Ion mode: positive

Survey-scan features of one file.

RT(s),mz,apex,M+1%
153,167.093,9.5e1,-
153,121.086,7.2e1,-
158,384.118,7.1e1,-
159,370.006,3.8e1,-
162,220.120,2.0e2,-
162,441.163,7.6e1,-
174,128.954,3.7e1,-
175,141.962,3.7e1,-
179,130.970,4.1e1,-
188,141.964,3.8e1,-
192,188.071,4.9e2,14
193,411.092,4.1e1,-
194,406.142,5.6e1,-
194,207.070,4.8e1,-
194,307.180,4.5e1,-
196,141.964,3.9e1,-
202,177.057,2.0e2,13
202,190.053,4.4e1,-
205,113.966,5.2e1,-
208,130.969,4.6e1,-
209,141.964,4.5e1,-
216,581.153,1.7e3,28
216,580.141,4.2e1,-
219,325.115,5.2e1,-
221,113.967,4.8e1,-
221,141.963,4.1e1,-
227,595.166,9.2e1,36
227,581.145,5.2e3,-
227,582.158,1.7e3,27
227,613.148,1.2e2,-
227,563.144,9.5e1,-
227,1161.304,9.0e1,56
227,1215.224,7.0e1,-
228,580.148,1.2e2,-
228,579.140,8.9e1,-
228,608.112,6.6e1,54
228,681.079,3.8e1,-
228,680.078,4.2e1,-
232,245.191,5.5e1,-
233,565.156,2.3e3,30
234,233.085,7.3e1,-
235,611.163,3.6e3,29
235,610.159,9.4e1,-
235,664.079,8.6e1,-
235,449.111,7.0e1,-
235,643.164,6.5e1,-
235,1274.241,3.9e1,-
240,595.175,1.2e2,-
240,113.964,3.8e1,-
243,618.074,7.4e1,-
243,245.188,5.2e1,-
243,619.079,5.0e1,39
244,566.161,2.3e3,26
244,547.150,2.1e2,-
244,1183.245,9.5e1,-
244,1130.318,7.3e1,36
244,1693.480,7.0e1,-
244,592.115,6.1e1,-
244,665.087,5.6e1,-
244,1182.211,6.9e1,-
247,449.111,5.6e2,23
249,565.156,2.6e3,27
249,547.152,7.0e1,-
249,318.188,5.0e1,-
249,568.164,4.3e1,-
250,547.142,7.6e1,-
250,551.143,8.0e2,30
252,535.150,1.3e2,-
254,463.126,7.2e2,28
254,445.119,5.8e1,-
255,236.187,2.5e2,-
257,595.159,5.5e3,-
257,596.174,1.9e3,27
257,433.118,2.1e2,27
257,648.085,1.4e2,-
257,1243.257,9.6e1,43
257,1242.243,7.7e1,-
257,617.146,6.9e1,-
260,535.149,1.0e2,-
260,480.233,8.7e1,-
260,128.954,3.9e1,-
263,757.204,3.1e2,41
263,565.165,1.0e2,23
263,179.071,1.0e2,-
263,586.249,9.6e1,-
263,197.088,7.3e1,-
263,533.202,6.3e1,-
263,327.165,4.2e1,-
263,595.176,2.2e2,-
263,401.162,1.4e2,-
263,565.152,7.5e1,-
264,679.107,1.1e2,-
265,626.185,2.0e3,25
265,787.216,3.7e2,46
265,628.200,1.4e2,-
265,482.242,6.7e1,-
265,1302.275,6.7e1,-
266,535.142,3.2e3,31
266,517.133,5.5e1,-
267,609.184,9.9e1,-
267,634.065,5.8e1,-
267,610.197,4.9e1,-
269,579.166,3.9e1,-
270,158.964,9.6e1,-
271,332.206,7.5e1,-
272,565.158,5.4e2,30
273,433.120,1.6e2,-
274,346.218,9.8e1,-
274,609.189,6.2e1,-
275,128.952,4.6e1,-
275,141.962,4.4e1,-
279,503.200,1.5e2,24
279,311.136,5.5e1,-
279,593.160,3.8e1,-
282,447.131,1.3e3,26
282,429.122,1.4e2,27
283,463.129,1.2e2,-
283,639.200,7.3e1,-
284,449.119,1.9e2,-
284,669.172,3.3e2,33
286,549.167,4.5e1,-
286,128.954,4.5e1,-
290,802.230,4.3e2,32
291,801.230,1.1e3,38
291,477.140,1.8e3,25
291,975.273,5.4e1,-
292,741.210,4.7e2,45
292,565.164,1.9e2,-
292,493.139,1.4e2,-
292,771.220,1.7e3,38
292,331.085,1.6e2,-
294,655.193,1.6e2,-
294,361.238,3.9e1,-
294,364.230,3.7e1,-
296,158.964,1.1e2,9
298,182.193,8.2e1,-
300,595.175,2.3e2,-
302,639.199,4.0e2,30
303,609.186,7.9e1,47
303,128.956,4.9e1,-
304,347.087,4.5e1,-
305,509.143,4.1e1,-
305,577.162,2.4e2,-
307,113.966,5.9e1,-
307,741.203,5.5e1,-
309,771.223,6.4e1,44
314,875.230,1.1e2,34
318,493.131,2.8e3,28
318,985.274,3.0e2,48
318,588.084,5.9e1,-
318,492.129,5.9e1,-
318,592.059,4.3e1,-
318,331.089,4.2e1,-
319,214.185,5.6e1,-
323,128.952,4.3e1,-
325,113.968,4.9e1,-
329,741.208,9.5e1,36
330,141.960,4.0e1,-
330,186.960,3.7e1,-
331,493.140,2.1e2,25
331,128.955,4.3e1,-
331,719.225,2.2e2,41
332,689.214,2.1e2,36
332,515.155,7.2e1,-
337,113.966,5.6e1,-
338,141.964,4.4e1,-
339,128.957,4.7e1,-
342,141.961,4.0e1,-
343,579.139,5.1e2,29
343,689.211,2.3e2,41
343,130.968,6.2e1,-
349,130.971,5.1e1,-
350,113.969,5.8e1,-
353,113.966,5.5e1,-
353,775.211,1.0e2,39
353,139.040,5.6e1,-
353,329.991,5.0e1,-
356,128.953,5.1e1,-
358,186.963,4.4e1,-
358,745.201,4.2e1,-
363,775.213,1.4e2,40
364,776.210,5.5e1,-
368,141.965,3.9e1,-
368,186.960,4.2e1,-
369,128.956,3.8e1,-
375,186.957,4.4e1,-
378,128.953,5.0e1,-
392,186.960,4.9e1,-
393,128.953,5.1e1,-
394,113.966,6.5e1,-
398,130.968,7.0e1,-
416,141.964,4.4e1,-
417,158.964,1.4e2,-
421,113.966,6.1e1,-
421,128.954,5.6e1,-
424,331.084,1.4e2,-
425,186.960,4.6e1,-
427,130.966,5.5e1,-
428,710.372,6.2e1,57
428,275.205,2.4e2,21
